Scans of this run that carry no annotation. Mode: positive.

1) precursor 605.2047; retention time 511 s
strong (>30%): 493.275 225.074 197.082 179.071 151.075 381.150
medium (5-30%): 603.414 494.276 546.381 602.439 198.085 421.282 189.055 322.161 437.209 547.371 487.319 179.166 207.065 321.127 146.075 158.963

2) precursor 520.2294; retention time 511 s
strong (>30%): 250.144 232.131 191.108
medium (5-30%): 163.113 149.094 278.135 517.370 218.147 135.080 245.262 173.091 262.257 362.250 296.141 148.078 113.997 148.105 177.089 203.152 207.171 279.841 124.048

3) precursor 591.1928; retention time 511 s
strong (>30%): 211.059 193.050 531.363 418.249 419.234 480.258 388.859 479.265 589.423 421.238 245.905 246.108 522.396 549.305 575.847 212.050 555.756 335.245 420.249 364.166 255.892 335.217

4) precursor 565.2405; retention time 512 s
strong (>30%): 563.370 158.964 226.949
medium (5-30%): 563.567 139.076 532.351 563.501 143.090 192.132 214.118 310.033 153.011 165.061 311.974 312.304 422.915 208.977 281.288 452.269 562.374 393.220 451.298

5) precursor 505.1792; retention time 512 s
strong (>30%): 184.885 395.238 393.218 305.191 161.938 164.808 433.337 394.235 249.136 497.774 194.156 313.191 263.099 375.044 502.389 296.091 437.249 465.204 319.826 486.384 283.107 364.257

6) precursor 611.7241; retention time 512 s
strong (>30%): 283.263 147.065 608.492 252.876 341.362 284.270 307.801 495.583 608.698 233.084 609.352 179.065 197.121 216.150 497.335 608.398 122.098 496.323 552.677 544.705 576.382 323.951

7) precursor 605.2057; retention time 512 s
strong (>30%): 225.077 493.279 179.070 545.377 207.065 433.257
medium (5-30%): 151.075 161.060 546.383 494.280 226.078 189.053 381.151 197.080 489.313 495.284 321.128 133.065 434.257 180.072 158.959 163.074

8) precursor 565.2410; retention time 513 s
strong (>30%): 563.373
medium (5-30%): 226.954 532.360 158.965 371.180 562.391 563.539 275.199 562.514 230.928 562.807 160.029 562.859 250.971 348.898 169.100 173.075 411.181 147.063 221.106 562.569 176.980

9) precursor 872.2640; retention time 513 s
strong (>30%): 344.184 813.568 326.174 354.165 529.260 812.518 226.960 390.186 752.484 679.457 345.191 693.474 752.522 605.426 336.156 754.544 605.391 700.397 814.534 372.183 408.244 243.940

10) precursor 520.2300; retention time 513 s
strong (>30%): 250.143 296.149 251.152 232.130 278.134 408.276 298.370 163.113 190.120 145.066 130.155 204.095 517.375
medium (5-30%): 163.083 518.362 167.100 114.137 121.073 137.128 145.104 192.952 285.116

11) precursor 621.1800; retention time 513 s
strong (>30%): 618.423 596.062 570.396 524.559 393.169 577.491 584.365 595.498 487.416 585.357 218.936 254.204 341.385 177.049 545.524 226.950 588.332 607.094 619.444 121.104 579.377 602.024

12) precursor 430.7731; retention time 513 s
strong (>30%): 311.294 199.037 361.236 170.220 137.095 283.267 291.112 428.328 415.194 128.956 121.102 392.191 158.966 175.102 339.328 252.867 279.209
medium (5-30%): 365.306 383.712 311.735 226.953 170.870

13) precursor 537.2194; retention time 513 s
strong (>30%): 158.965 265.964 425.214 232.088 265.925 282.282 256.153 369.258 129.989 424.787 534.348 224.218 226.944 267.033 300.294 203.061 533.867 489.356 535.378 533.362 535.262 107.961

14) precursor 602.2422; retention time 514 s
strong (>30%): 225.075 545.378 207.065 161.059 433.254 179.069 493.273
medium (5-30%): 189.053 133.064 226.078 321.129 151.076 546.381 490.314 281.138 489.316 600.419 434.261 163.074
weak (<5%): 376.169 197.079 377.185

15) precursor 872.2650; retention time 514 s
strong (>30%): 336.156 390.189 326.177 813.545 372.181 373.181 308.160 814.547 605.405 700.401 812.504 345.168 760.416 412.154 619.436 527.309 226.952 317.772 433.236 391.180 464.251 812.546

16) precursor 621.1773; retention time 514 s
strong (>30%): 619.401 619.443 291.272 618.415 169.123 618.519 603.450 469.321 310.302 458.258 618.890 376.077 184.101 515.242 395.235 524.281 128.952 392.269 563.373 158.966 249.158 284.803

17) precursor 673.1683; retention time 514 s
strong (>30%): 605.402 606.406
medium (5-30%): 433.258 545.380 225.075 607.409 161.057 207.066 493.265 175.042 226.949 603.429 211.057 546.377 671.421 154.996 287.946 435.251 669.392 351.990 158.967 475.298

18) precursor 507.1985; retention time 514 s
strong (>30%): 505.332 335.770 371.166 437.234 504.326
medium (5-30%): 299.360 184.901 252.885 158.961 422.317 441.273 166.090 393.216 505.239 108.012 447.117 281.090 456.296 332.122 419.239 480.938 242.168

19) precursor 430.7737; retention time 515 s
strong (>30%): 311.290 158.968
medium (5-30%): 162.055 159.974 183.138 428.359 184.882 428.322 363.209 274.002 243.067 346.119 320.125 362.216 429.179 226.950 314.174 202.829 312.290 311.042
weak (<5%): 426.314

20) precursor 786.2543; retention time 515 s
strong (>30%): 318.170 346.163 727.520 282.147 300.156 726.484 272.167 122.097 442.225 555.350 347.164 283.155 554.345 319.176 227.149 531.293
medium (5-30%): 226.161 254.148 674.400 705.537 274.166 222.152

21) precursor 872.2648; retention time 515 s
strong (>30%): 336.161 326.172 812.530 344.185 813.539 308.163 390.190 280.176 408.196 372.183 580.343 640.409 158.961 354.171 391.198 321.182 274.872 259.098
medium (5-30%): 619.417 373.180 265.965 235.130

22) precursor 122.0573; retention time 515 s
strong (>30%): 106.066 107.071
medium (5-30%): 107.849

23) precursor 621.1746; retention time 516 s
strong (>30%): 619.428 618.462 226.944 553.376 243.936 129.989 224.087 133.050 145.035 509.318 577.883 242.924 278.096 521.209 147.123 277.157 309.318 371.153 240.955 240.995 577.328 340.348

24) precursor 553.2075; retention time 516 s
strong (>30%): 550.623 551.626 298.349 311.293 313.180 551.359 351.260 279.168 136.083 184.888 217.067 493.339 518.835 551.003 158.962 372.162 326.305 350.252 489.298 255.223 217.175 355.070

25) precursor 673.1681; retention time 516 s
strong (>30%): 605.400 606.403 670.462 225.077 607.404 493.278 433.252 179.067 226.951 602.437
medium (5-30%): 671.458 207.061 670.961 335.231 403.268 455.314 98.054 283.272 305.184 321.120 276.078 121.031

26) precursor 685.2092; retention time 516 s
strong (>30%): 519.364 628.463 308.148 516.323 404.194 683.535 683.491 520.365 514.306 272.124 340.205 288.128 251.084 574.336 244.131 335.211 521.371 645.390
medium (5-30%): 218.154 460.252 464.231 262.146

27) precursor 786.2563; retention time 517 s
strong (>30%): 346.163 254.155 300.157 282.145 328.157 272.163 726.492 318.169
medium (5-30%): 554.343 614.369 727.509 226.949 674.382 301.165 273.151 666.470 255.153 291.155 283.151 364.173 611.418 615.368

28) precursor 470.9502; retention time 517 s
strong (>30%): 172.115
medium (5-30%): 116.053 288.231 144.987 156.022 269.726 336.223 395.161 315.185 469.372 381.380 182.125 205.089 330.127 160.118 286.033 210.072 129.988 162.050 173.117 190.041 222.119

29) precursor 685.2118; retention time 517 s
strong (>30%): 519.361 520.373 628.456 626.431 308.150 683.479 125.025 335.211 216.140 262.136 571.383 407.231 214.122 244.126 597.326 514.314 573.395 234.121 205.054 660.940 400.261 604.312

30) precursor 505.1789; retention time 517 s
strong (>30%): 502.350 107.975 129.930 277.728 372.178 144.078 503.342 106.065 250.729 283.083 371.172 184.888 243.943 299.771 393.224 485.472 502.430 502.381 191.927 263.077 359.883 388.291

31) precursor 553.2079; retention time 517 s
strong (>30%): 550.625 551.623 551.361 299.347 489.356 551.689
medium (5-30%): 296.335 515.352 298.349 337.246 549.301 196.136 310.124 350.238 426.303 474.232 551.430 192.068 184.983 158.954 550.491 271.156

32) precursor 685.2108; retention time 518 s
strong (>30%): 519.369 628.461 683.519 520.366 226.951 308.137 335.220 571.359 430.294 238.122 325.311 297.282 425.268
medium (5-30%): 216.145 222.150 388.190 123.937 262.142 683.636 199.102 447.784 255.921

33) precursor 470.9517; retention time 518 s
strong (>30%): 172.113 116.054
medium (5-30%): 173.119 117.067 191.179 151.148 128.147 469.398 135.004 286.033 117.052 129.988 204.093 408.233 180.046 231.105 122.096 118.049 429.288 160.108 174.101 243.127

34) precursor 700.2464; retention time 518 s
strong (>30%): 320.147 640.451 416.203 528.330 256.135 228.139 302.142 321.149 274.150 165.057 641.461 246.149
medium (5-30%): 529.330 589.360 230.147 588.357 150.092 312.302 122.096 591.390 158.966 445.256

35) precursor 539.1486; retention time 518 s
strong (>30%): 497.278 498.285 441.221
medium (5-30%): 537.346 537.402 499.281 537.291 442.221 183.088 537.480 265.961 281.015 474.068 282.270 285.083 445.302 515.294 156.064 347.161 129.987 252.874 469.741

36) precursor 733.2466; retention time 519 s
strong (>30%): 205.082 562.338 158.962 561.344 731.529 673.459 187.079 217.107 730.528 226.953 279.082 729.955 688.539 402.766 674.471 658.447 360.231 281.085 425.133 503.310 665.566 676.453

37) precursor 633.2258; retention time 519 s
strong (>30%): 598.398 226.949 196.109 521.309 631.387 308.745 106.952 336.341 565.385 119.128 287.153 333.074 560.333 158.967 206.122 431.183 534.347 599.908 610.799 172.027 565.314 109.035

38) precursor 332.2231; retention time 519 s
strong (>30%): 240.267 241.276 129.992 315.189 207.975 212.236
medium (5-30%): 319.208 211.124 203.062 287.153 215.020

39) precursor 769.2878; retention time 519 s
strong (>30%): 226.951 640.439 361.233 421.252 389.203 477.312 389.253 318.675 422.246 303.205 362.922 108.084 276.122 543.393 388.249 767.651 197.989 267.105 284.150 344.205 344.237 407.256

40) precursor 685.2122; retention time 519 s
strong (>30%): 519.369 520.370 335.218 407.246 683.486 306.127
medium (5-30%): 683.539 626.439 459.239 431.248 516.312 402.188 682.466 243.975 307.142 683.426 299.282 388.425 516.355 204.073 617.309 496.249

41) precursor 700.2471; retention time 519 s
strong (>30%): 320.151 528.329 256.138 274.142 640.454 588.351 246.149 228.139 321.152 302.139
medium (5-30%): 641.462 226.953 292.155 697.518 529.332 303.142 416.206 229.126 394.219 445.260 642.453 472.264

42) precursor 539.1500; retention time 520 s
strong (>30%): 497.279 498.276
medium (5-30%): 442.225 441.217 537.399 197.979 537.344 522.457 134.016 310.125 129.987 226.957 268.982 362.134 484.106 117.058 283.267 296.205 459.238 266.062 175.965 351.846

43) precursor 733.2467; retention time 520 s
strong (>30%): 673.467 561.343 491.234 261.068 731.503 337.092 234.085 226.949 305.178 449.213 509.249 730.532 562.336 175.135 359.194 621.367 622.366 191.854 604.473 158.967 161.098 213.147

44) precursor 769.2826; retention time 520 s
strong (>30%): 108.081 477.316 345.218 421.245 388.249 274.150 700.475 389.249 346.212 158.964 701.474 226.951 276.117 281.736
medium (5-30%): 345.113 256.133 282.187 391.290 729.558 191.938 286.975 315.208

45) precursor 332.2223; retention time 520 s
strong (>30%): 240.268 285.709 200.146 212.230 241.268 276.264 288.166 213.150 129.987 289.157
medium (5-30%): 308.218 294.017 243.148 241.831 242.792
weak (<5%): 111.945

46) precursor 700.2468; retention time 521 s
strong (>30%): 320.149 640.451 528.331 274.143 256.134 416.202 246.150
medium (5-30%): 641.453 302.137 228.138 529.336 588.351 589.358 472.276 226.949 165.056 229.122 145.065 417.210 321.149 275.144 317.168

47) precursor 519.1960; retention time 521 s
strong (>30%): 407.240 408.245
medium (5-30%): 295.114 409.239 517.377 410.262 351.226 189.156 396.369 401.485 332.330 473.687 192.856 252.190 517.012 195.098 297.113 430.245 385.176 517.233 371.776 458.912

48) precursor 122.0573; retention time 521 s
strong (>30%): 107.074 106.067
medium (5-30%): 108.077

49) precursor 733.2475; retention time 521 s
strong (>30%): 562.342 449.214 233.075 261.078 337.091 243.940 561.341 618.398 621.373 280.081 673.458 665.888 296.072 240.125 158.969 731.468 674.484 633.440 380.200 694.482 374.355 391.215

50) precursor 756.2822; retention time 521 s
strong (>30%): 216.919 686.438 519.375 246.148 320.143 685.433 687.431 535.325 472.265 712.377 471.195 696.529 299.072 302.133 281.054 282.056 584.394 644.427 696.515 355.080 232.134 226.957

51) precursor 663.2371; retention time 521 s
strong (>30%): 495.265 439.205 496.270 661.486 383.139 327.080 661.447
medium (5-30%): 551.326 552.324 384.138 440.204 471.099 607.385 307.100 328.083 189.074 277.207 464.274 363.187 420.378 660.444 172.113

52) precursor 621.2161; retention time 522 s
strong (>30%): 619.426 619.406 291.884 166.099 340.367 207.067 283.254 123.090 325.221 122.097 553.372 268.127 293.280 252.874 318.881 205.117 271.157 539.618 588.357 619.118 618.619 454.484

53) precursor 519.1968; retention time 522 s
strong (>30%): 407.239
medium (5-30%): 408.240 295.116 517.373
weak (<5%): 277.105 464.307 344.972 409.241 322.233 389.071 333.167 194.203 407.300 296.029 467.000 217.818 251.088 294.006 231.058 511.121 294.757 501.199

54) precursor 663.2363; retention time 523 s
strong (>30%): 495.264 439.202 383.138 551.322 496.266 552.324
medium (5-30%): 327.075 440.204 608.385 661.462 251.040 363.172 384.145 307.110 605.442 660.455 230.073 206.167 370.701 553.330 329.097 385.144

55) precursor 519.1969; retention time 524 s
strong (>30%): 407.240
medium (5-30%): 408.244 517.382 409.241 463.296 295.115
weak (<5%): 313.857 159.989 253.180 243.939 215.156 277.117 157.080 270.311 512.184 209.156 262.151 311.970 431.165 457.739 476.106 516.147

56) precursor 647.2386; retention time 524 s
strong (>30%): 535.319 536.331 423.193
medium (5-30%): 645.486 519.371 311.072 537.326 517.305 518.308 150.139 154.013 153.003 230.826 568.435 181.054 315.001 514.457 130.001 239.145 370.923 406.184 102.899

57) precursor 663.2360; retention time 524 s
strong (>30%): 495.265 551.330 383.141 439.200 496.265
medium (5-30%): 440.206 607.389 327.076 384.147 441.208 552.324 608.395 328.086 137.007 295.759 661.503 141.891 182.810 608.361 421.651 390.274 133.103

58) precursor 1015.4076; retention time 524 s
strong (>30%): 519.363 520.370
medium (5-30%): 407.245 226.952 349.214 154.138 1013.651 355.250 407.203 372.167 1013.691 216.929 379.908 408.248 468.804 638.532 362.929 275.919 265.965 106.950 373.019 928.583

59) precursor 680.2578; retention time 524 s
strong (>30%): 495.264 439.204 496.267 440.204 551.328
medium (5-30%): 383.144 607.388 552.328 677.470 327.076 519.364 664.475 677.428 608.400 251.049 678.478 384.150 615.424 511.261 663.451 189.073 619.916

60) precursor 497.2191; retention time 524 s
strong (>30%): 181.046 109.063 383.215 153.054 125.058 303.791 158.970 364.789 126.069 328.722 108.997 172.110 495.340 466.260 107.049
medium (5-30%): 285.032 494.551 430.322 494.310 250.782 128.027 227.130

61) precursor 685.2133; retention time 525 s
strong (>30%): 552.329

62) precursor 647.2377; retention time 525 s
strong (>30%): 535.324 423.195
medium (5-30%): 536.335 517.282 279.286 226.955 165.107 167.028 311.073 266.175 318.235 317.206 275.110 377.218 628.659 154.005 430.055 252.121 329.156 145.964 172.113 518.316

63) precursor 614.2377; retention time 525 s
strong (>30%): 502.313 390.190
medium (5-30%): 503.312 391.185 558.368 372.176 611.434 504.313 345.202 531.448 106.075 233.285 612.289 101.058 408.414 428.247 207.140 223.079 447.242 460.328 221.136 489.682

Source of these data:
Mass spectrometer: maXis
Preparation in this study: Compounds diluted from 10 mM DMSO stock to 10 µM in methanol; Kinetex C18 column, 7 min water-acetonitrile gradient with 0.1% formic acid; maXis qTOF, positive ESI, data-dependent MS/MS.
Sample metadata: method: Bruker maXis qTOF, positive ESI, C18 reversed phase LC-MS/MS; run type: standard; material: natural product library compound MLS000563519
Title: NIH Natural Products Library
